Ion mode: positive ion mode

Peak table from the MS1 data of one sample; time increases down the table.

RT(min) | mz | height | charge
24.21 | 172.018 | 4.7e5 | -
24.21 | 143.959 | 4.4e5 | -
24.21 | 207.159 | 4.3e5 | -
24.21 | 255.970 | 4.1e5 | -
24.21 | 182.985 | 3.9e5 | -
24.21 | 284.911 | 3.4e5 | -
24.21 | 110.020 | 3.1e5 | -
24.21 | 181.122 | 2.4e5 | -
24.21 | 200.000 | 2.3e5 | -
24.21 | 201.993 | 2.2e5 | -
24.21 | 126.998 | 2.0e5 | -
24.21 | 1498.208 | 1.8e5 | -
24.26 | 174.021 | 3.3e5 | -
24.26 | 202.016 | 3.2e5 | -
24.26 | 199.013 | 3.0e5 | -
24.26 | 178.991 | 2.6e5 | -
24.26 | 177.992 | 2.3e5 | -
24.32 | 270.022 | 4.1e5 | -
24.32 | 149.519 | 3.2e5 | -
24.32 | 252.102 | 2.1e5 | -
24.32 | 159.026 | 2.0e5 | -
24.32 | 128.951 | 1.5e5 | -
24.37 | 111.020 | 4.1e5 | -
24.37 | 185.985 | 3.6e5 | -
24.37 | 214.090 | 3.1e5 | -
24.37 | 158.974 | 2.8e5 | -
24.37 | 113.964 | 2.7e5 | -
24.37 | 216.028 | 1.9e5 | -
24.37 | 207.174 | 1.9e5 | -
24.42 | 156.991 | 3.9e5 | -
24.42 | 238.449 | 2.6e5 | -
24.42 | 182.962 | 2.3e5 | -
24.42 | 112.018 | 2.0e5 | -
24.42 | 107.541 | 1.5e5 | -
24.42 | 1495.062 | 1.5e5 | -
24.47 | 158.524 | 3.6e5 | -
24.47 | 275.164 | 2.7e5 | -
24.47 | 211.092 | 2.3e5 | -
24.47 | 203.000 | 2.3e5 | -
24.47 | 1498.892 | 1.8e5 | -
